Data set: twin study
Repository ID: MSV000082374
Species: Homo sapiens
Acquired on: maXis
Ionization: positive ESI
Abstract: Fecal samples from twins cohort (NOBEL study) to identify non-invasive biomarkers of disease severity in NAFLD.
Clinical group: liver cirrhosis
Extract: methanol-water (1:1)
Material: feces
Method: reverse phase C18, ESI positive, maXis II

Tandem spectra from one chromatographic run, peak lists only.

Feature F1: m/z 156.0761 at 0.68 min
abundant (> 33 %) at m/z 156.079.
less abundant (8–33 %) at m/z 83.048 / 124.061 / 140.069.
low abundance (≤ 8 %) at m/z 84.078 / 99.055 / 101.102 / 106.993 / 112.086 / 119.071 / 125.000 / 130.096 / 131.972 / 141.050.

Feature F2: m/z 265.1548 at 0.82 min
abundant (> 33 %) at m/z 265.157.
less abundant (8–33 %) at m/z 84.091 / 86.099 / 164.070 / 165.106 / 166.085 / 167.093 / 174.111 / 203.071 / 207.063.
low abundance (≤ 8 %) at m/z 101.069 / 197.013 / 204.118 / 246.112.

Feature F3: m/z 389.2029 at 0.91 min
abundant (> 33 %) at m/z 389.201.
less abundant (8–33 %) at m/z 164.068 / 187.111 / 197.097 / 203.025 / 210.109 / 213.071 / 230.108 / 234.096 / 328.081 / 346.158 / 370.166 / 387.190 / 387.274.

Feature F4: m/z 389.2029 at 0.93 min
abundant (> 33 %) at m/z 389.203.
less abundant (8–33 %) at m/z 86.097 / 110.074 / 128.072 / 150.052 / 156.077 / 170.077 / 188.139 / 205.128 / 226.108 / 230.137 / 255.140 / 366.092 / 387.194.

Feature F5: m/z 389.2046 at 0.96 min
abundant (> 33 %) at m/z 389.203.
less abundant (8–33 %) at m/z 134.075 / 146.089 / 169.067 / 176.061 / 197.122 / 217.139 / 289.029.
low abundance (≤ 8 %) at m/z 83.060 / 128.079 / 204.102 / 205.095 / 245.082 / 259.123.

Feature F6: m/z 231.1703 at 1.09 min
abundant (> 33 %) at m/z 132.102 / 231.172.
less abundant (8–33 %) at m/z 86.097 / 102.052 / 116.074 / 117.072 / 147.028 / 185.162 / 195.176 / 204.142 / 205.105 / 229.152.
low abundance (≤ 8 %) at m/z 110.073 / 160.070.

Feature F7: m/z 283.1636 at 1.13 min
abundant (> 33 %) at m/z 283.166.
low abundance (≤ 8 %) at m/z 81.070 / 119.084 / 120.079 / 142.124 / 158.055 / 197.166 / 204.020 / 207.129 / 221.115 / 256.090 / 258.944 / 263.140 / 267.104.

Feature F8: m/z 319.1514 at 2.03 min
abundant (> 33 %) at m/z 277.134 / 319.151.
less abundant (8–33 %) at m/z 159.111 / 173.128 / 187.108 / 201.126 / 302.137.
low abundance (≤ 8 %) at m/z 177.088 / 229.153 / 259.120 / 272.124 / 278.136 / 317.144 / 317.185.

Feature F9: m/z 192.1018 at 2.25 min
abundant (> 33 %) at m/z 192.104.
less abundant (8–33 %) at m/z 106.022 / 118.067 / 122.064 / 150.093.
low abundance (≤ 8 %) at m/z 91.052 / 136.077 / 152.949 / 170.092 / 175.094 / 183.017 / 183.080.

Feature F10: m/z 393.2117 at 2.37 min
abundant (> 33 %) at m/z 86.093 / 136.075 / 249.161 / 277.156 / 391.193 / 393.211.
less abundant (8–33 %) at m/z 116.074 / 120.080 / 130.085 / 167.057 / 179.072 / 210.122 / 237.133 / 391.163.

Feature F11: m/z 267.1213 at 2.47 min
abundant (> 33 %) at m/z 267.117.
less abundant (8–33 %) at m/z 95.088 / 121.101 / 146.098 / 176.971 / 265.181.
low abundance (≤ 8 %) at m/z 86.095 / 110.069 / 117.092 / 136.058 / 149.118 / 176.123 / 198.102 / 247.018.

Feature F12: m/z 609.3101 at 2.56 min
abundant (> 33 %) at m/z 609.312.
less abundant (8–33 %) at m/z 136.072 / 183.076.
low abundance (≤ 8 %) at m/z 84.047 / 116.070 / 139.090 / 143.116 / 152.148 / 214.093 / 277.153 / 382.155 / 387.149 / 606.256 / 606.300.

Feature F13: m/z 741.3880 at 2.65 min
abundant (> 33 %) at m/z 741.385.
less abundant (8–33 %) at m/z 89.056 / 115.053 / 120.079 / 133.086 / 205.083 / 338.212 / 341.114 / 738.336 / 739.289.
low abundance (≤ 8 %) at m/z 148.074 / 164.070 / 167.064 / 723.428.

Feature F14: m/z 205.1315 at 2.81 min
abundant (> 33 %) at m/z 205.132.
less abundant (8–33 %) at m/z 178.121 / 196.131.
low abundance (≤ 8 %) at m/z 145.105 / 175.067 / 176.088 / 179.119 / 191.034 / 196.052.

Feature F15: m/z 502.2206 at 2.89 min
abundant (> 33 %) at m/z 267.122 / 345.146 / 346.149 / 348.133.
less abundant (8–33 %) at m/z 158.090 / 166.045 / 192.071 / 194.089 / 199.121 / 213.106 / 285.124 / 307.125 / 317.142 / 363.116.

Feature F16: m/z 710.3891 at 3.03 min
abundant (> 33 %) at m/z 326.165 / 327.173 / 459.214 / 460.222 / 585.306 / 708.374 / 710.389.
less abundant (8–33 %) at m/z 293.126 / 328.177 / 386.188 / 387.188 / 398.183 / 458.207 / 586.311.

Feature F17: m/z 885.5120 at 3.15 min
abundant (> 33 %) at m/z 343.165 / 635.345 / 760.431 / 885.520.
less abundant (8–33 %) at m/z 225.139 / 344.169 / 376.205 / 377.208 / 468.248 / 509.255 / 510.263 / 636.346 / 761.438 / 883.502.

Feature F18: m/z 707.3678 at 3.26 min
abundant (> 33 %) at m/z 707.365.
less abundant (8–33 %) at m/z 83.084 / 290.102 / 323.143 / 343.164 / 344.168 / 353.149 / 379.166 / 397.181 / 439.179 / 457.199 / 522.254 / 582.280 / 704.320.

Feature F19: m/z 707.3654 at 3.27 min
abundant (> 33 %) at m/z 707.367.
less abundant (8–33 %) at m/z 138.050 / 248.091 / 273.135 / 285.164 / 290.101 / 397.185 / 582.282.
low abundance (≤ 8 %) at m/z 133.093 / 281.130 / 293.122 / 380.163 / 439.182 / 693.296.

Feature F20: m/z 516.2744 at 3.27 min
abundant (> 33 %) at m/z 162.113.
less abundant (8–33 %) at m/z 103.036 / 161.133 / 457.203.
low abundance (≤ 8 %) at m/z 102.090 / 123.078 / 149.094 / 157.100 / 162.055 / 177.126 / 196.113 / 200.096 / 315.179 / 473.240.

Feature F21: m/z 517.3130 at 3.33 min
abundant (> 33 %) at m/z 517.319.
less abundant (8–33 %) at m/z 81.070 / 95.083 / 180.084 / 191.063 / 203.110 / 219.135 / 303.061 / 329.209 / 373.142 / 465.197 / 481.307 / 501.308 / 515.253.

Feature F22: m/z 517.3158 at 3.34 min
abundant (> 33 %) at m/z 517.316.
less abundant (8–33 %) at m/z 77.039 / 79.052 / 117.067 / 131.086 / 133.100 / 145.103 / 162.131 / 198.112 / 244.173 / 251.127 / 263.089 / 278.149 / 515.303.

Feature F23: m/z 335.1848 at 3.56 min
abundant (> 33 %) at m/z 335.185.
low abundance (≤ 8 %) at m/z 105.066 / 121.090 / 132.990 / 135.119 / 138.099 / 149.094 / 269.051 / 273.211 / 288.098 / 294.111 / 299.246 / 316.185 / 333.202.

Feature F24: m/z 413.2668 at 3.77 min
abundant (> 33 %) at m/z 413.271.
less abundant (8–33 %) at m/z 113.057 / 121.102 / 131.082 / 144.061 / 145.052 / 151.109 / 167.087 / 219.108 / 236.133 / 291.190 / 299.047 / 324.155 / 379.286.

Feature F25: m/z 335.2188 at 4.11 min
abundant (> 33 %) at m/z 335.216.
less abundant (8–33 %) at m/z 127.052 / 145.051 / 207.055 / 227.055 / 236.097 / 300.209 / 321.144 / 329.134 / 333.198 / 333.225.
low abundance (≤ 8 %) at m/z 319.221.

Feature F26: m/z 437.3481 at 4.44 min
abundant (> 33 %) at m/z 437.350.
less abundant (8–33 %) at m/z 95.089 / 116.068 / 129.070 / 135.115 / 175.124 / 187.106 / 213.164 / 215.113 / 273.202 / 299.263 / 341.081 / 410.182 / 420.327.

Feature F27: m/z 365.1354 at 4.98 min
abundant (> 33 %) at m/z 365.139.
less abundant (8–33 %) at m/z 149.099.
low abundance (≤ 8 %) at m/z 123.083 / 155.084 / 165.089 / 220.001 / 229.077 / 243.097 / 247.148 / 283.128 / 294.164 / 345.236 / 347.251 / 355.258.

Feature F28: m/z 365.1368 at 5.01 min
abundant (> 33 %) at m/z 365.137.
less abundant (8–33 %) at m/z 223.136 / 235.214.
low abundance (≤ 8 %) at m/z 97.109 / 157.106 / 165.089 / 187.136 / 213.109 / 233.192 / 281.180 / 287.914 / 361.173 / 363.282.

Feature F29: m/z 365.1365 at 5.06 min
abundant (> 33 %) at m/z 365.132.
less abundant (8–33 %) at m/z 347.261 / 363.255.
low abundance (≤ 8 %) at m/z 85.064 / 86.093 / 125.060 / 138.063 / 156.036 / 176.988 / 222.154 / 300.238 / 317.257 / 344.137 / 361.832.

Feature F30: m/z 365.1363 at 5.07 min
abundant (> 33 %) at m/z 365.137.
less abundant (8–33 %) at m/z 105.069 / 145.100 / 162.143 / 166.092 / 271.067 / 305.166 / 309.252 / 317.236 / 329.219 / 329.295 / 347.282 / 349.254 / 363.322.

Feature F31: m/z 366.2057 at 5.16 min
abundant (> 33 %) at m/z 366.206.
less abundant (8–33 %) at m/z 157.081 / 229.067 / 234.092.
low abundance (≤ 8 %) at m/z 128.059 / 135.040 / 150.118 / 153.041 / 188.146 / 200.074 / 215.182 / 301.154 / 307.264 / 311.115.

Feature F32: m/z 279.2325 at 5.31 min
abundant (> 33 %) at m/z 79.053 / 82.074 / 95.084 / 107.085 / 109.100 / 110.107 / 148.118 / 172.991 / 185.096 / 209.098 / 211.167 / 237.156 / 246.157 / 279.229.

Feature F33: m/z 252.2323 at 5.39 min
abundant (> 33 %) at m/z 252.232.
less abundant (8–33 %) at m/z 95.085 / 111.080 / 111.120 / 123.122 / 151.114 / 151.144 / 183.141 / 218.129.
low abundance (≤ 8 %) at m/z 109.059 / 109.102 / 112.069 / 137.133 / 249.037.

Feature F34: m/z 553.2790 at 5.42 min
abundant (> 33 %) at m/z 553.282.
less abundant (8–33 %) at m/z 393.220 / 551.358.
low abundance (≤ 8 %) at m/z 245.196 / 251.208 / 379.189 / 392.199 / 394.214 / 407.223 / 409.234 / 421.205 / 481.263 / 509.254 / 525.248.

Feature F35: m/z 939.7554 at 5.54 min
abundant (> 33 %) at m/z 339.221 / 357.231 / 375.241 / 639.488.
less abundant (8–33 %) at m/z 321.209 / 340.223 / 358.235 / 503.336 / 640.494.
low abundance (≤ 8 %) at m/z 322.215 / 358.187 / 359.235 / 456.323 / 641.497.

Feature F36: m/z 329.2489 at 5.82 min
abundant (> 33 %) at m/z 137.059.
less abundant (8–33 %) at m/z 81.072 / 91.051 / 95.084 / 97.104 / 109.103 / 138.061 / 161.065 / 163.072 / 177.098 / 202.111 / 291.264 / 329.248.
low abundance (≤ 8 %) at m/z 161.135.

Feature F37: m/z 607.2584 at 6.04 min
abundant (> 33 %) at m/z 607.255.
less abundant (8–33 %) at m/z 415.151 / 417.169 / 419.228 / 431.186 / 445.201 / 447.212 / 474.212 / 475.209 / 491.218 / 519.240 / 547.229 / 548.231 / 579.257.

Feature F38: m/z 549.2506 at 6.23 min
abundant (> 33 %) at m/z 549.249.
less abundant (8–33 %) at m/z 390.180 / 391.189 / 405.201 / 418.174 / 433.201 / 461.202 / 493.259 / 522.253.
low abundance (≤ 8 %) at m/z 419.220 / 421.241 / 434.199 / 447.216 / 521.244.

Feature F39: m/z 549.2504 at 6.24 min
abundant (> 33 %) at m/z 549.248.
less abundant (8–33 %) at m/z 375.160 / 376.162 / 389.175 / 390.187 / 405.209 / 406.208 / 419.220 / 421.237 / 433.202 / 434.209 / 447.219 / 461.202 / 521.251.

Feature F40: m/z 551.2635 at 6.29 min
abundant (> 33 %) at m/z 551.262.
less abundant (8–33 %) at m/z 407.228 / 408.236 / 421.227 / 435.218 / 523.272 / 524.274.
low abundance (≤ 8 %) at m/z 391.187 / 419.221 / 422.247 / 435.174 / 436.230 / 463.210 / 496.282.

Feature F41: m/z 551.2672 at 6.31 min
abundant (> 33 %) at m/z 551.268.
less abundant (8–33 %) at m/z 375.160 / 378.188 / 408.222 / 421.237 / 423.256 / 435.212 / 449.244 / 463.221 / 478.265 / 495.272 / 523.267 / 524.272 / 549.255.

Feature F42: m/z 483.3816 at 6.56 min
abundant (> 33 %) at m/z 483.381.
less abundant (8–33 %) at m/z 481.367.
low abundance (≤ 8 %) at m/z 95.080 / 95.090 / 109.102 / 146.101 / 148.103 / 168.097 / 256.166 / 289.700 / 450.378 / 453.414 / 464.391 / 478.971.

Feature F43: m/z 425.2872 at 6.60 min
abundant (> 33 %) at m/z 425.284.
less abundant (8–33 %) at m/z 121.083 / 135.118 / 144.071 / 149.123 / 271.147 / 423.271.
low abundance (≤ 8 %) at m/z 140.010 / 159.118 / 199.006 / 217.199 / 254.210 / 286.262 / 409.347.

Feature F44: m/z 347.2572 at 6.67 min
abundant (> 33 %) at m/z 347.253.
less abundant (8–33 %) at m/z 169.087 / 236.889 / 331.108 / 337.305.
low abundance (≤ 8 %) at m/z 95.083.

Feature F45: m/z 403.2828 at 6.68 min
abundant (> 33 %) at m/z 403.285.
less abundant (8–33 %) at m/z 383.330 / 401.348.
low abundance (≤ 8 %) at m/z 93.069 / 107.085 / 109.103 / 110.101 / 121.100 / 137.056 / 299.239 / 322.243 / 337.125 / 358.231 / 401.259.

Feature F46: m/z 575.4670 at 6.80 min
abundant (> 33 %) at m/z 95.086 / 133.101 / 139.111 / 279.230 / 533.269 / 557.458 / 575.459.
less abundant (8–33 %) at m/z 81.069 / 135.111 / 149.094 / 175.147 / 416.194 / 417.209 / 445.238.

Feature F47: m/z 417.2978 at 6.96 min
abundant (> 33 %) at m/z 273.225 / 399.289 / 417.300.
less abundant (8–33 %) at m/z 105.071 / 119.954 / 125.055 / 133.102 / 137.060 / 162.135 / 177.086 / 178.097 / 191.107 / 256.222 / 400.310.

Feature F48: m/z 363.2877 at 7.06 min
abundant (> 33 %) at m/z 363.286.
less abundant (8–33 %) at m/z 107.047 / 122.108 / 133.064 / 135.084 / 348.325 / 357.205 / 361.270.
low abundance (≤ 8 %) at m/z 317.016 / 318.282 / 361.336.

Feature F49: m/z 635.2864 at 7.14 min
abundant (> 33 %) at m/z 575.267 / 635.288.
less abundant (8–33 %) at m/z 388.168 / 389.175 / 417.171 / 417.211 / 431.185 / 445.205 / 446.206 / 447.213 / 474.203 / 475.211 / 547.272.
low abundance (≤ 8 %) at m/z 404.199.

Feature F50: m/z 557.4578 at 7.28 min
abundant (> 33 %) at m/z 557.461.
less abundant (8–33 %) at m/z 81.071 / 105.068 / 119.086 / 121.100 / 147.081 / 167.106 / 217.186 / 245.231 / 257.227 / 305.246 / 331.301.
low abundance (≤ 8 %) at m/z 95.083 / 539.463.

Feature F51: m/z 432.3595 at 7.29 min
abundant (> 33 %) at m/z 151.075 / 432.360.
less abundant (8–33 %) at m/z 152.079 / 177.091 / 191.107.
low abundance (≤ 8 %) at m/z 95.082 / 122.078 / 123.082 / 150.067 / 192.113 / 205.122 / 414.345.

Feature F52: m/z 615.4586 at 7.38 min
abundant (> 33 %) at m/z 615.458.
less abundant (8–33 %) at m/z 613.457.
low abundance (≤ 8 %) at m/z 97.101 / 111.085 / 144.934 / 161.135 / 208.140 / 223.074 / 235.137 / 273.187 / 297.236 / 318.113 / 466.249 / 597.456.

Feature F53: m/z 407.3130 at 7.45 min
abundant (> 33 %) at m/z 407.318.
low abundance (≤ 8 %) at m/z 124.072 / 146.100 / 169.092 / 179.099 / 213.123 / 215.162 / 219.873 / 285.272 / 305.264 / 392.895 / 393.768 / 405.162 / 405.293.

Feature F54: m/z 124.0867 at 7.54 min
abundant (> 33 %) at m/z 124.087.
low abundance (≤ 8 %) at m/z 83.059.

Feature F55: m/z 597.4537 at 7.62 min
abundant (> 33 %) at m/z 595.438 / 597.452.
less abundant (8–33 %) at m/z 142.937 / 168.101 / 203.121 / 316.196 / 401.336 / 405.380 / 429.381 / 446.181 / 559.477 / 560.482 / 577.481 / 578.489.

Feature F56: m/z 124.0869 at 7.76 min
abundant (> 33 %) at m/z 124.088.
low abundance (≤ 8 %) at m/z 124.447.

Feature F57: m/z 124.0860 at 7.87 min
abundant (> 33 %) at m/z 124.086.
low abundance (≤ 8 %) at m/z 83.060.

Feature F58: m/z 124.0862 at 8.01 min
abundant (> 33 %) at m/z 124.085.
low abundance (≤ 8 %) at m/z 83.060.

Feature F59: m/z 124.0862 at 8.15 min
abundant (> 33 %) at m/z 124.086.
low abundance (≤ 8 %) at m/z 107.063.

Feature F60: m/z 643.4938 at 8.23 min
abundant (> 33 %) at m/z 641.473 / 643.496.
low abundance (≤ 8 %) at m/z 133.104 / 209.187 / 244.127 / 297.132 / 323.183 / 337.240 / 343.213 / 343.241 / 365.267 / 375.311 / 485.375 / 640.339.

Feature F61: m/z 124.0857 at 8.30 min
abundant (> 33 %) at m/z 124.086.
low abundance (≤ 8 %) at m/z 81.079.

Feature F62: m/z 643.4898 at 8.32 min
abundant (> 33 %) at m/z 643.493.
less abundant (8–33 %) at m/z 365.263 / 641.473.
low abundance (≤ 8 %) at m/z 124.117 / 133.045 / 150.085 / 280.235 / 297.228 / 305.251 / 332.331 / 358.279 / 508.455 / 606.519 / 612.423.

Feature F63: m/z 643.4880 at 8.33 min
abundant (> 33 %) at m/z 643.490.
less abundant (8–33 %) at m/z 641.479.
low abundance (≤ 8 %) at m/z 81.073 / 86.096 / 152.150 / 154.027 / 189.163 / 296.067 / 308.275 / 316.169 / 337.238 / 365.279 / 366.272 / 586.961.

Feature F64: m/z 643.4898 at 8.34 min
abundant (> 33 %) at m/z 643.491.
low abundance (≤ 8 %) at m/z 95.083 / 115.082 / 147.119 / 153.060 / 238.111 / 265.124 / 299.257 / 344.244 / 347.278 / 357.279 / 365.278 / 388.311 / 641.466.

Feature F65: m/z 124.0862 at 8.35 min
abundant (> 33 %) at m/z 124.087.
less abundant (8–33 %) at m/z 123.092.
low abundance (≤ 8 %) at m/z 123.077 / 124.036.

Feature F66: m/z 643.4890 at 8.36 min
abundant (> 33 %) at m/z 643.493.
less abundant (8–33 %) at m/z 299.264.
low abundance (≤ 8 %) at m/z 81.070 / 159.081 / 161.118 / 166.106 / 189.087 / 223.057 / 310.175 / 325.216 / 358.282 / 641.437 / 641.497 / 641.540.

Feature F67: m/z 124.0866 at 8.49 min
abundant (> 33 %) at m/z 124.086.
low abundance (≤ 8 %) at m/z 83.061.

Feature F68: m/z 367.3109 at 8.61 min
abundant (> 33 %) at m/z 187.124 / 367.309.
less abundant (8–33 %) at m/z 173.104 / 185.106 / 186.115 / 188.125 / 197.102 / 199.123 / 211.124 / 365.151.
low abundance (≤ 8 %) at m/z 109.100 / 146.097 / 170.085 / 298.257.

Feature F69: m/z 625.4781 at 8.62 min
abundant (> 33 %) at m/z 625.479.
less abundant (8–33 %) at m/z 95.086 / 268.296 / 623.467.
low abundance (≤ 8 %) at m/z 193.985 / 274.156 / 333.204 / 342.222 / 369.392 / 476.413 / 541.483 / 605.500 / 622.031 / 622.970.

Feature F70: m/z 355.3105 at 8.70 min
abundant (> 33 %) at m/z 187.121 / 355.313.
less abundant (8–33 %) at m/z 170.082 / 185.105 / 186.116 / 188.132.
low abundance (≤ 8 %) at m/z 137.091 / 161.113 / 165.093 / 172.095 / 173.991 / 181.075 / 182.089 / 200.132.

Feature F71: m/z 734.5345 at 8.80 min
abundant (> 33 %) at m/z 734.537.
less abundant (8–33 %) at m/z 416.315 / 731.522.
low abundance (≤ 8 %) at m/z 149.058 / 181.102 / 194.083 / 222.119 / 239.176 / 341.312 / 354.291 / 412.297 / 454.289 / 564.483 / 590.444.

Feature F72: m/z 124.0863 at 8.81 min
abundant (> 33 %) at m/z 124.086.
less abundant (8–33 %) at m/z 83.060.

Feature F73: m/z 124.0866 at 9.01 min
abundant (> 33 %) at m/z 124.087.
low abundance (≤ 8 %) at m/z 83.067.

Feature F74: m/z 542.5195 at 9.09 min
abundant (> 33 %) at m/z 524.503.
less abundant (8–33 %) at m/z 83.083 / 237.223 / 240.274 / 252.269 / 270.284 / 312.266 / 330.267 / 506.495 / 525.504 / 542.514.
low abundance (≤ 8 %) at m/z 211.106 / 271.282 / 272.262.

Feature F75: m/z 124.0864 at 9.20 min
abundant (> 33 %) at m/z 124.086.
low abundance (≤ 8 %) at m/z 96.043.

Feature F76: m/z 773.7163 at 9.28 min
abundant (> 33 %) at m/z 369.352 / 387.363.
less abundant (8–33 %) at m/z 95.084 / 121.099 / 147.115 / 161.130 / 181.196 / 229.200 / 370.354.
low abundance (≤ 8 %) at m/z 119.084 / 135.119 / 149.132 / 189.161 / 771.613.

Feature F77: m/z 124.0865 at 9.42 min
abundant (> 33 %) at m/z 124.087.
low abundance (≤ 8 %) at m/z 82.066.

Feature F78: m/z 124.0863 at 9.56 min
abundant (> 33 %) at m/z 124.087.
less abundant (8–33 %) at m/z 95.076.

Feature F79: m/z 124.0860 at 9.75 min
abundant (> 33 %) at m/z 124.086.
low abundance (≤ 8 %) at m/z 84.061.

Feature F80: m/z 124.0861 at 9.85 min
abundant (> 33 %) at m/z 124.088.
low abundance (≤ 8 %) at m/z 84.044.

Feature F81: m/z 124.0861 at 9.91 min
abundant (> 33 %) at m/z 124.085.
less abundant (8–33 %) at m/z 83.060.
